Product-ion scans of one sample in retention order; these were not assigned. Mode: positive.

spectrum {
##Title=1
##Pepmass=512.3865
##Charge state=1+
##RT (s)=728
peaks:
142.0269 [100]
151.0753 [16]
138.0550 [10]
126.0222 [9]
204.0872 [9]
186.0768 [6]
168.0655 [4]
306.1306 [3]
327.2913 [3]
57.0707 [3]
330.7004 [3]
494.1392 [3]
191.1066 [3]
345.2740 [3]
90.0761 [2]
56.9885 [2]
75.0448 [2]
106.1411 [2]
71.0860 [2]
}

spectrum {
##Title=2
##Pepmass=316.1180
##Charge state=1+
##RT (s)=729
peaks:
298.1447 [100]
316.1183 [20]
270.1130 [15]
238.0871 [5]
270.1494 [5]
98.9849 [5]
288.1605 [5]
298.1110 [4]
228.1031 [4]
151.0394 [4]
212.1070 [3]
299.1484 [3]
256.0980 [3]
109.0286 [3]
60.0451 [3]
}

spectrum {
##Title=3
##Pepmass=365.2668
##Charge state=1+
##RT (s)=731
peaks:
365.2675 [100]
122.0607 [11]
138.0550 [10]
348.1253 [10]
190.1236 [8]
337.1109 [7]
194.1188 [6]
321.1554 [6]
321.0994 [6]
206.1189 [6]
57.0708 [6]
81.0708 [6]
228.1031 [6]
210.0934 [6]
319.0975 [5]
174.0556 [5]
222.1131 [5]
257.2118 [5]
168.0663 [5]
109.1020 [5]
65.9206 [5]
}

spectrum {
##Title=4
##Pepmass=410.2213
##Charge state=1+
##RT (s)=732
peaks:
369.1961 [100]
387.2066 [43]
229.0759 [12]
351.1870 [9]
410.2224 [8]
333.1736 [4]
364.1169 [3]
72.0815 [3]
247.0855 [2]
269.1052 [2]
}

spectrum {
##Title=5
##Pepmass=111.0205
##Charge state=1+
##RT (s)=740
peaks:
88.0050 [100]
78.9997 [33]
97.0102 [10]
79.0187 [9]
56.9656 [7]
89.0027 [6]
77.9995 [6]
87.0047 [6]
60.0453 [5]
79.9974 [2]
}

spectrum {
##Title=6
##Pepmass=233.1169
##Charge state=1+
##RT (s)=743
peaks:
119.0497 [100]
233.1201 [91]
187.1124 [56]
173.0965 [36]
81.0343 [33]
131.0497 [29]
169.1021 [28]
215.1064 [22]
133.0653 [21]
135.0446 [20]
145.1018 [19]
69.0707 [19]
159.1175 [17]
197.0965 [16]
155.0854 [16]
105.0709 [15]
107.0498 [14]
171.0809 [13]
81.0705 [12]
141.0704 [11]
131.0858 [11]
119.0859 [10]
91.0549 [10]
143.0858 [10]
145.0654 [9]
117.0704 [8]
93.0705 [8]
121.0655 [8]
169.9504 [8]
147.0809 [7]
215.1443 [7]
95.0500 [7]
95.0859 [7]
151.9392 [7]
129.0701 [7]
79.0550 [7]
}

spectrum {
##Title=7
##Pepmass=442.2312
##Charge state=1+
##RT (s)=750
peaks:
442.2321 [100]
345.1806 [64]
297.1599 [20]
329.1473 [15]
299.1727 [12]
306.1409 [10]
232.0952 [9]
325.1535 [8]
412.3358 [7]
86.0971 [6]
343.4166 [6]
66.0009 [5]
}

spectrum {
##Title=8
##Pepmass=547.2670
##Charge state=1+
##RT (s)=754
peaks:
264.2691 [100]
367.2749 [20]
385.2860 [19]
265.2731 [16]
282.2800 [14]
252.2694 [11]
445.1912 [10]
262.2534 [4]
81.0705 [3]
447.2045 [3]
95.0862 [3]
511.0953 [3]
283.2835 [3]
109.1017 [3]
429.1976 [2]
465.2177 [2]
529.1104 [2]
67.0549 [2]
57.0706 [2]
}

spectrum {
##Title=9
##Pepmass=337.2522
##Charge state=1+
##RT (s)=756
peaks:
337.2498 [100]
319.2438 [59]
209.1329 [59]
95.0863 [53]
81.0706 [40]
227.1438 [37]
67.0550 [28]
69.0705 [26]
83.0864 [22]
109.1021 [21]
123.1173 [19]
121.1015 [18]
135.1174 [15]
55.0550 [15]
97.1019 [14]
107.0860 [13]
57.0707 [12]
93.0706 [12]
189.0060 [12]
57.0343 [11]
147.1176 [11]
109.0654 [11]
119.0864 [10]
85.0656 [9]
105.0704 [9]
225.0433 [9]
170.9960 [8]
125.0966 [8]
133.1018 [7]
255.1754 [7]
71.0864 [7]
139.1123 [6]
175.1488 [6]
185.0111 [6]
178.1226 [6]
225.1651 [6]
}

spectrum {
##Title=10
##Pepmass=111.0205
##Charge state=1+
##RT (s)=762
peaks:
88.0050 [100]
78.9997 [40]
97.0102 [10]
89.0025 [8]
79.0186 [6]
87.0047 [5]
77.9994 [5]
56.9657 [4]
60.0452 [4]
79.9974 [2]
}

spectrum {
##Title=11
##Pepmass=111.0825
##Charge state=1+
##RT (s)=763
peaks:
88.0049 [100]
78.9997 [36]
89.0027 [14]
97.0102 [12]
79.9970 [4]
77.9994 [4]
60.0450 [3]
91.0064 [3]
87.0048 [3]
56.9658 [3]
}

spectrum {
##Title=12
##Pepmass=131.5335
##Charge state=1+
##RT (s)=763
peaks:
86.0972 [100]
88.0050 [62]
78.9998 [17]
115.9643 [8]
97.0100 [6]
85.0483 [6]
89.0025 [6]
69.0706 [4]
111.0204 [3]
91.0547 [3]
79.0185 [3]
84.0450 [3]
}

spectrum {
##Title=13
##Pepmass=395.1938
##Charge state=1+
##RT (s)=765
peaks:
335.2199 [100]
235.1312 [29]
195.0997 [25]
395.1935 [10]
256.1702 [8]
324.1577 [6]
317.2097 [5]
83.0111 [3]
123.0787 [2]
}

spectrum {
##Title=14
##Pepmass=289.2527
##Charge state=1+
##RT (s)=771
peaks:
243.1581 [100]
242.1545 [8]
244.1611 [5]
176.1076 [5]
271.1802 [3]
289.2544 [3]
148.1122 [2]
}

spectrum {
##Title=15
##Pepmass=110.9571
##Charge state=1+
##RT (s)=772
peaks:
88.0050 [100]
78.9997 [35]
97.0102 [10]
89.0026 [5]
77.9995 [5]
56.9657 [3]
87.0047 [3]
91.0067 [2]
79.9974 [2]
}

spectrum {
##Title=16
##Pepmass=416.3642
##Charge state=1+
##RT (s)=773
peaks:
416.3664 [100]
151.0757 [98]
191.1071 [36]
150.0680 [29]
152.0837 [13]
164.0838 [7]
177.0914 [4]
373.3080 [4]
205.1232 [2]
}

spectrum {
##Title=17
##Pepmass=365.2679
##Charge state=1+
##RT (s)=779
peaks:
324.1583 [100]
365.2672 [25]
277.2169 [11]
325.1613 [8]
138.0555 [4]
210.1130 [3]
95.0859 [3]
81.0706 [3]
329.2950 [3]
222.1496 [3]
347.2605 [3]
319.2061 [3]
86.0976 [3]
109.1021 [3]
107.0861 [2]
291.1408 [2]
149.1326 [2]
249.2216 [2]
97.0649 [2]
69.0705 [2]
}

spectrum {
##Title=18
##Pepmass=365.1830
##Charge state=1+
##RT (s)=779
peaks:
324.1580 [100]
277.2174 [11]
325.1607 [4]
329.2975 [4]
95.0862 [3]
319.2072 [3]
365.1814 [3]
210.1131 [3]
222.1494 [3]
81.0705 [3]
347.2579 [3]
57.0706 [2]
138.0557 [2]
121.1018 [2]
}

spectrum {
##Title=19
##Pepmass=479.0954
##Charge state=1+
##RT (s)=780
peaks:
479.0968 [100]
306.2803 [27]
402.0578 [19]
307.2836 [6]
370.0855 [2]
293.0466 [2]
86.0970 [1]
95.0861 [1]
217.0144 [1]
81.0704 [1]
379.1650 [1]
438.3438 [1]
155.0109 [1]
365.1492 [1]
83.0856 [1]
}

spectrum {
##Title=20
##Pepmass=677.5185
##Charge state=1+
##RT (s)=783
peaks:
677.5094 [100]
536.5046 [73]
590.4786 [29]
435.2852 [25]
659.4982 [10]
184.0737 [9]
128.0319 [7]
518.4951 [6]
572.4636 [4]
339.1834 [4]
417.2740 [3]
324.2904 [3]
140.0475 [3]
615.5043 [3]
308.2964 [3]
81.0707 [3]
306.2796 [2]
536.4104 [2]
337.1685 [2]
348.2501 [2]
544.4723 [2]
282.2782 [2]
253.2164 [2]
199.0255 [2]
221.9757 [2]
60.0451 [2]
95.0861 [2]
436.3473 [2]
483.2761 [2]
538.3209 [2]
}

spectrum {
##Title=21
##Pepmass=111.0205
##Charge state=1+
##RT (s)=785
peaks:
88.0050 [100]
78.9997 [41]
97.0102 [10]
89.0024 [7]
79.9973 [4]
77.9994 [4]
91.0064 [3]
87.0044 [3]
}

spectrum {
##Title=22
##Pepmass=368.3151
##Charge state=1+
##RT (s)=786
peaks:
147.1173 [100]
161.1330 [75]
135.1174 [63]
109.1018 [59]
95.0862 [58]
368.3129 [53]
81.0707 [47]
130.0868 [35]
83.0864 [31]
175.1488 [31]
149.1331 [30]
215.1801 [27]
121.1018 [27]
123.1173 [26]
57.0707 [25]
97.1019 [25]
243.2112 [24]
71.0861 [24]
189.1644 [23]
114.0921 [23]
69.0708 [22]
107.0864 [21]
111.1174 [20]
133.1017 [19]
203.1798 [18]
259.2432 [18]
201.1649 [17]
163.1483 [17]
287.2742 [16]
119.0858 [15]
229.1955 [15]
233.2275 [15]
257.2264 [13]
93.0703 [13]
137.1322 [12]
350.3055 [12]
}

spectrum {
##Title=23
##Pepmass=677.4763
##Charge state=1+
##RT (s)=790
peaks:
536.5040 [100]
590.4765 [44]
435.2837 [40]
184.0736 [20]
659.4993 [17]
128.0326 [15]
417.2737 [7]
572.4689 [6]
348.2509 [6]
339.1837 [6]
518.4944 [5]
615.5101 [4]
81.0705 [4]
185.0107 [4]
544.4733 [4]
140.0476 [3]
253.2178 [3]
189.0062 [3]
308.2979 [3]
264.2697 [3]
284.2925 [3]
213.0422 [3]
86.0970 [2]
95.0858 [2]
60.0454 [2]
324.2914 [2]
109.1019 [2]
306.2797 [2]
325.1181 [2]
}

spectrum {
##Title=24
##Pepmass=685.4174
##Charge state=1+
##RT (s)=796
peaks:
371.1735 [100]
184.0740 [22]
241.0746 [11]
60.0451 [5]
185.0112 [5]
189.0059 [5]
282.2792 [5]
264.2688 [4]
81.0704 [4]
95.0858 [4]
412.1988 [4]
203.0215 [3]
242.0821 [3]
199.0265 [3]
371.2289 [3]
170.9961 [3]
270.0770 [3]
259.0847 [3]
121.1012 [2]
371.1172 [2]
135.1172 [2]
283.2827 [2]
}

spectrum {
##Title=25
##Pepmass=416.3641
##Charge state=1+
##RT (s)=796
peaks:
416.3665 [100]
151.0758 [97]
119.0861 [66]
191.1072 [40]
120.0894 [38]
150.0680 [31]
152.0838 [16]
164.0837 [7]
177.0919 [4]
373.3093 [3]
205.1235 [3]
76.0401 [2]
375.1693 [2]
}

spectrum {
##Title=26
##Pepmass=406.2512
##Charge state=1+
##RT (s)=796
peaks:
329.0215 [100]
122.0975 [96]
330.0132 [43]
109.1020 [38]
346.3480 [34]
68.0845 [33]
188.9437 [30]
155.0127 [30]
121.0711 [29]
}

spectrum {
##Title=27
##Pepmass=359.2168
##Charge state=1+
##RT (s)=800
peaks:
359.2181 [100]
341.1584 [10]
314.1286 [10]
95.0858 [7]
57.0705 [7]
313.2144 [7]
121.1014 [6]
81.0709 [6]
69.0703 [5]
67.0547 [5]
123.1176 [4]
109.1017 [4]
229.1183 [4]
228.1238 [4]
135.1176 [4]
227.1189 [3]
147.1162 [3]
149.1321 [3]
83.0860 [3]
71.0859 [3]
221.8430 [3]
118.0500 [3]
115.0754 [3]
119.0852 [3]
97.1016 [3]
134.9127 [3]
93.0697 [3]
137.0371 [3]
76.9195 [3]
}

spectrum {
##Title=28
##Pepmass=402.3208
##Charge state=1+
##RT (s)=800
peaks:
243.1581 [100]
242.1544 [45]
257.1734 [42]
283.2641 [20]
256.1702 [17]
162.0766 [10]
384.3126 [7]
271.1537 [5]
356.3156 [5]
402.3242 [3]
184.0738 [3]
120.0657 [3]
88.0397 [3]
95.0860 [3]
116.0711 [3]
244.1604 [3]
74.0607 [3]
354.2989 [2]
102.0552 [2]
338.3056 [2]
}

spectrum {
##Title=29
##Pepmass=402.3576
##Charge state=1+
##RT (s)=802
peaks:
243.1579 [100]
283.2642 [92]
257.1733 [56]
242.1546 [46]
256.1702 [24]
384.3115 [5]
184.0739 [5]
271.1537 [4]
162.0767 [4]
257.2040 [3]
356.3183 [3]
109.1017 [2]
244.1617 [2]
120.0660 [2]
354.3037 [2]
95.0860 [2]
}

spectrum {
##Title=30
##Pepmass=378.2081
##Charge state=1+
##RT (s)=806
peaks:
337.1831 [100]
335.1676 [37]
355.1936 [29]
338.1858 [6]
81.0708 [4]
337.1360 [4]
69.0705 [4]
353.1785 [3]
95.0859 [3]
123.1163 [3]
233.9017 [3]
155.0124 [2]
71.0860 [2]
318.2137 [2]
226.0618 [2]
}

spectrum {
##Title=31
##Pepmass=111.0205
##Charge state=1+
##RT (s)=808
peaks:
88.0050 [100]
78.9998 [42]
97.0102 [9]
89.0027 [9]
77.9995 [5]
87.0048 [4]
91.0066 [4]
79.9975 [2]
}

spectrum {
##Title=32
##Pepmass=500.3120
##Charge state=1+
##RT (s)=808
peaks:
242.1548 [100]
195.0035 [78]
270.1501 [20]
500.3106 [11]
256.1693 [7]
262.2545 [7]
89.0603 [5]
403.2596 [4]
176.9935 [3]
306.1468 [3]
195.0245 [3]
71.0863 [2]
133.0869 [2]
306.2812 [2]
149.9585 [2]
}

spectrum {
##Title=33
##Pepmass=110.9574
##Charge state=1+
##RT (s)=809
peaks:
88.0050 [100]
78.9997 [40]
89.0026 [8]
97.0102 [7]
100.0113 [4]
91.0065 [4]
77.9995 [4]
79.9973 [3]
87.0046 [3]
93.0026 [2]
98.9621 [2]
}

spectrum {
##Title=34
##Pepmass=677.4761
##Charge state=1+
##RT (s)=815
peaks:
536.5046 [100]
590.4774 [60]
435.2845 [56]
184.0738 [23]
659.4974 [21]
128.0322 [14]
572.4634 [9]
417.2748 [8]
348.2513 [7]
339.1849 [7]
615.5089 [5]
518.4946 [5]
264.2684 [5]
81.0705 [4]
544.4697 [4]
189.0059 [4]
308.2947 [4]
109.1015 [3]
324.2905 [3]
337.1688 [3]
95.0856 [3]
536.4103 [3]
253.2167 [3]
306.2803 [3]
110.0213 [3]
185.0118 [3]
199.0260 [2]
97.1014 [2]
284.2967 [2]
69.0707 [2]
83.0859 [2]
57.0707 [2]
203.0214 [2]
60.0450 [2]
}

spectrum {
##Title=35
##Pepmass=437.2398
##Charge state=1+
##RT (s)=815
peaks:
437.2454 [100]
324.1580 [76]
256.1700 [31]
306.1485 [12]
377.2301 [9]
154.0845 [5]
317.2093 [5]
284.1663 [3]
323.1750 [2]
}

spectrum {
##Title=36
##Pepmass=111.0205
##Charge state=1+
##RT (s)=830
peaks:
88.0050 [100]
78.9998 [36]
97.0104 [8]
89.0024 [7]
91.0065 [5]
77.9995 [5]
100.0116 [4]
79.9973 [4]
87.0046 [3]
93.0028 [2]
}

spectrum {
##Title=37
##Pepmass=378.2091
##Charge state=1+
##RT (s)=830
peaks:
337.1834 [100]
335.1674 [32]
355.1944 [28]
319.2258 [13]
69.0705 [6]
338.1855 [4]
57.0709 [4]
95.0861 [3]
83.0863 [3]
353.1745 [3]
123.1176 [2]
81.0703 [2]
333.1506 [2]
97.1010 [2]
109.1011 [2]
}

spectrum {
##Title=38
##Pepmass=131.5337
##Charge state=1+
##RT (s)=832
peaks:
86.0972 [100]
88.0050 [66]
78.9998 [18]
97.0101 [11]
115.9645 [10]
85.0487 [7]
111.0213 [6]
89.0026 [6]
69.0708 [3]
116.9728 [2]
91.0549 [2]
}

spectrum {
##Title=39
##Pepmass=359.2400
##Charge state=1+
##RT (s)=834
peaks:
359.2418 [100]
95.0862 [5]
81.0705 [4]
109.1019 [4]
69.0707 [4]
313.2136 [4]
57.0706 [4]
121.1018 [3]
135.1175 [3]
115.0761 [3]
107.0865 [3]
149.1338 [2]
83.0860 [2]
71.0864 [2]
223.2549 [2]
111.1171 [2]
163.1490 [2]
151.0764 [2]
148.1196 [2]
150.0779 [2]
93.0708 [2]
269.0325 [1]
}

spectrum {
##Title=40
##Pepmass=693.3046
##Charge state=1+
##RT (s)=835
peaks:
552.5364 [100]
326.3062 [17]
184.0740 [15]
203.0345 [11]
551.5240 [10]
534.5264 [8]
308.2963 [4]
95.0862 [4]
340.3201 [3]
81.0706 [3]
109.1019 [2]
}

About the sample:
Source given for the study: cereal vinegar sediment (food)
Acquired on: Q Exactive HF-X
Study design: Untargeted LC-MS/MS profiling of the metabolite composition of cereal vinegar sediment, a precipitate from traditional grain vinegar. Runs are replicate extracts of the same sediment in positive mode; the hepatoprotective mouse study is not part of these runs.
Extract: 80% methanol
Material: cereal vinegar sediment
Method: positive mode, HSS T3, Q Exactive HF-X
Study: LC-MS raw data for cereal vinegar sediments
